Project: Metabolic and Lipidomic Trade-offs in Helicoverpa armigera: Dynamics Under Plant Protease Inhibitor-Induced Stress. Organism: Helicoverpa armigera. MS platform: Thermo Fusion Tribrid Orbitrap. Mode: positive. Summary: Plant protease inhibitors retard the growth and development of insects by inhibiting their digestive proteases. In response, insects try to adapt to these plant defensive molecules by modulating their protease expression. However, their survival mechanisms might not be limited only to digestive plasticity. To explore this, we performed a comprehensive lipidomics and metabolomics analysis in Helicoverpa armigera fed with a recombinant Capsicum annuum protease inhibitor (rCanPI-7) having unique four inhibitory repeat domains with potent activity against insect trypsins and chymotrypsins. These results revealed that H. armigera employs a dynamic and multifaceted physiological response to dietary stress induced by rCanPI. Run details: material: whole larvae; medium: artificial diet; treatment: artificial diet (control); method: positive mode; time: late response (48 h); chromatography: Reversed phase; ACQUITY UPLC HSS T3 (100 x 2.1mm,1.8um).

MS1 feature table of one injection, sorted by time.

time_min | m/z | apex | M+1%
1.41 | 343.246 | 5.3e4 | -
1.41 | 429.259 | 5.0e4 | -
1.41 | 437.309 | 5.0e4 | -
1.41 | 983.671 | 4.8e4 | -
1.41 | 758.565 | 4.6e4 | -
1.41 | 685.268 | 4.5e4 | -
1.41 | 357.272 | 4.3e4 | -
1.41 | 373.292 | 3.7e4 | -
1.41 | 292.233 | 3.7e4 | -
1.44 | 304.298 | 4.0e5 | 24
1.44 | 520.298 | 3.1e5 | 25
1.44 | 365.227 | 2.6e5 | 23
1.44 | 504.305 | 1.8e5 | -
1.44 | 660.500 | 8.9e4 | 53
1.44 | 267.194 | 6.3e4 | -
1.44 | 695.441 | 6.1e4 | -
1.44 | 327.076 | 5.8e4 | -
1.44 | 495.188 | 5.6e4 | -
1.44 | 421.184 | 5.6e4 | -
1.44 | 438.268 | 5.2e4 | -
1.44 | 443.175 | 5.1e4 | -
1.44 | 645.429 | 5.1e4 | -
1.44 | 482.366 | 4.7e4 | -
1.47 | 376.340 | 2.1e5 | 23
1.47 | 338.266 | 1.9e5 | 24
1.47 | 571.284 | 1.5e5 | 19
1.47 | 427.201 | 1.0e5 | -
1.47 | 363.212 | 9.3e4 | -
1.47 | 287.199 | 8.8e4 | -
1.47 | 360.272 | 8.4e4 | -
1.47 | 365.266 | 6.0e4 | -
1.47 | 289.214 | 5.7e4 | -
1.50 | 313.178 | 1.0e5 | -
1.50 | 553.274 | 1.0e5 | 43
1.50 | 828.531 | 9.1e4 | -
1.50 | 360.248 | 6.9e4 | -
1.50 | 449.323 | 5.1e4 | -
1.50 | 593.266 | 4.6e4 | -
1.53 | 311.162 | 4.1e5 | 23
1.53 | 532.300 | 2.9e5 | 34
1.53 | 514.287 | 2.3e5 | 33
1.53 | 342.298 | 2.2e5 | -
1.53 | 364.280 | 1.7e5 | 21
1.53 | 560.329 | 1.4e5 | 31
1.53 | 530.261 | 9.9e4 | -
1.53 | 518.246 | 8.0e4 | -
1.53 | 343.257 | 7.3e4 | -
1.53 | 371.361 | 6.8e4 | -
1.53 | 300.324 | 5.8e4 | -
1.53 | 380.254 | 5.6e4 | -
1.53 | 444.365 | 5.5e4 | -
1.56 | 496.264 | 7.1e5 | 23
1.56 | 304.282 | 1.7e5 | -
1.56 | 450.259 | 1.3e5 | -
1.56 | 355.257 | 1.2e5 | -
1.56 | 407.217 | 9.8e4 | -
1.56 | 312.223 | 8.9e4 | -
1.56 | 577.363 | 6.6e4 | -
1.56 | 286.272 | 4.4e4 | -
1.56 | 732.542 | 4.1e4 | -
1.56 | 288.920 | 4.1e4 | -
1.56 | 355.183 | 3.7e4 | -
1.59 | 349.175 | 4.7e5 | 17
1.59 | 433.175 | 4.0e5 | 34
1.59 | 390.355 | 3.1e5 | 26
1.59 | 368.311 | 2.2e5 | -
1.59 | 356.277 | 1.2e5 | -
1.59 | 284.292 | 1.2e5 | -
1.59 | 511.324 | 1.2e5 | -
1.59 | 450.201 | 1.0e5 | -
1.59 | 409.303 | 9.5e4 | -
1.59 | 533.337 | 9.0e4 | -
1.59 | 470.345 | 8.3e4 | -
1.59 | 422.287 | 7.5e4 | -
1.59 | 496.300 | 7.3e4 | -
1.59 | 305.311 | 6.4e4 | -
1.59 | 396.308 | 5.5e4 | -
1.59 | 414.319 | 5.4e4 | -
1.59 | 410.287 | 4.8e4 | -
1.59 | 302.348 | 4.7e4 | -
1.59 | 489.813 | 4.7e4 | -
1.59 | 302.357 | 4.5e4 | -
1.59 | 322.293 | 4.4e4 | -
1.59 | 480.350 | 4.2e4 | -
1.59 | 334.301 | 3.7e4 | -
1.59 | 500.355 | 3.6e4 | -
1.62 | 619.281 | 7.2e5 | 31
1.62 | 324.286 | 2.8e5 | 21
1.62 | 641.263 | 2.4e5 | 30
1.62 | 309.204 | 2.3e5 | 25
1.62 | 391.243 | 1.9e5 | 20
1.62 | 429.329 | 1.1e5 | -
1.62 | 709.250 | 5.8e4 | -
1.62 | 478.232 | 4.6e4 | -
1.62 | 576.302 | 4.2e4 | -
1.62 | 467.800 | 3.6e4 | -
1.65 | 303.302 | 7.2e5 | -
1.65 | 614.326 | 6.6e5 | 30
1.65 | 427.314 | 4.8e5 | 27
1.65 | 302.316 | 4.5e5 | -
1.65 | 302.319 | 2.5e5 | -
1.65 | 302.322 | 2.3e5 | -
1.65 | 331.185 | 2.2e5 | 23
1.65 | 449.296 | 2.0e5 | 29
1.65 | 1118.572 | 1.8e5 | 56
1.65 | 303.868 | 1.4e5 | -
1.65 | 300.750 | 1.4e5 | -
1.65 | 347.159 | 1.1e5 | -
1.65 | 381.272 | 6.5e4 | -
1.65 | 328.246 | 5.6e4 | -
1.65 | 580.277 | 5.1e4 | -
1.65 | 546.279 | 4.8e4 | -
1.65 | 878.545 | 4.8e4 | -
1.65 | 657.237 | 4.7e4 | -
1.65 | 357.144 | 4.7e4 | -
1.65 | 540.407 | 4.6e4 | -
1.65 | 451.311 | 4.0e4 | -
1.68 | 500.274 | 7.5e5 | 31
1.68 | 819.617 | 4.0e5 | 48
1.68 | 306.277 | 3.4e5 | 17
1.68 | 291.193 | 2.2e5 | 16
1.68 | 564.302 | 2.1e5 | 42
1.68 | 850.515 | 1.8e5 | 44
1.68 | 302.325 | 1.6e5 | -
1.68 | 852.531 | 1.6e5 | -
1.68 | 302.278 | 1.4e5 | -
1.68 | 371.196 | 1.4e5 | -
1.68 | 518.350 | 1.1e5 | -
1.68 | 425.287 | 9.9e4 | -
1.68 | 635.256 | 8.6e4 | -
1.68 | 608.290 | 8.4e4 | 56
1.68 | 1140.553 | 7.4e4 | 62
1.68 | 701.386 | 6.8e4 | -
1.68 | 1016.573 | 6.8e4 | 63
1.68 | 423.272 | 6.1e4 | -
1.68 | 656.469 | 6.0e4 | -
1.68 | 522.298 | 6.0e4 | -
1.68 | 560.225 | 5.8e4 | -
1.68 | 465.269 | 5.4e4 | -
1.68 | 518.366 | 5.2e4 | -
1.68 | 604.199 | 4.7e4 | -
1.68 | 276.202 | 4.5e4 | -
1.68 | 644.491 | 4.4e4 | -
1.68 | 440.334 | 3.8e4 | -
1.71 | 478.290 | 7.6e5 | 31
1.71 | 349.319 | 4.1e5 | 23
1.71 | 520.238 | 1.9e5 | 34
1.71 | 500.310 | 1.9e5 | -
1.71 | 1043.552 | 1.8e5 | 77
1.71 | 288.251 | 1.3e5 | -
1.71 | 476.252 | 9.8e4 | -
1.71 | 1094.549 | 8.1e4 | -
1.71 | 1035.634 | 7.4e4 | -
1.71 | 476.290 | 6.5e4 | -
1.71 | 1041.510 | 5.8e4 | -
1.71 | 589.228 | 5.0e4 | -
1.71 | 582.218 | 4.9e4 | -
1.71 | 705.344 | 3.8e4 | -
1.71 | 514.221 | 3.7e4 | -
1.74 | 498.256 | 8.7e5 | 30
1.74 | 335.256 | 7.0e5 | 27
1.74 | 518.303 | 4.6e5 | 22
1.74 | 518.298 | 4.4e5 | 24
1.74 | 997.547 | 3.6e5 | 46
1.74 | 836.536 | 3.2e5 | 60
1.74 | 993.588 | 2.9e5 | 52
1.74 | 566.243 | 2.5e5 | -
1.74 | 951.541 | 1.7e5 | 60
1.74 | 522.256 | 1.4e5 | -
1.74 | 1072.567 | 1.3e5 | 52
1.74 | 514.230 | 1.2e5 | -
1.74 | 519.301 | 1.2e5 | -
1.74 | 665.456 | 1.2e5 | 48
1.74 | 560.236 | 9.4e4 | -
1.74 | 561.279 | 9.3e4 | -
1.74 | 1039.593 | 7.5e4 | 63
1.74 | 973.523 | 7.2e4 | -
1.74 | 355.282 | 7.1e4 | -
1.74 | 661.424 | 6.2e4 | -
1.74 | 522.260 | 6.0e4 | -
1.74 | 621.389 | 5.6e4 | -
1.74 | 659.339 | 5.5e4 | 57
1.74 | 658.485 | 4.6e4 | -
1.74 | 536.211 | 4.4e4 | -
1.74 | 270.277 | 4.4e4 | -
1.74 | 790.584 | 4.0e4 | -
1.77 | 856.562 | 8.7e5 | 49
1.77 | 340.282 | 2.0e5 | 23
1.77 | 277.178 | 9.8e4 | -
1.77 | 786.521 | 8.6e4 | -
1.77 | 872.536 | 6.4e4 | -
1.77 | 786.596 | 5.5e4 | -
1.77 | 299.304 | 5.4e4 | -
1.77 | 256.298 | 5.4e4 | -
1.77 | 804.531 | 4.7e4 | -
1.77 | 599.376 | 4.3e4 | -
1.77 | 1024.639 | 3.7e4 | -
1.80 | 490.287 | 4.1e5 | 25
1.80 | 478.386 | 3.8e5 | 33
1.80 | 422.324 | 3.0e5 | 38
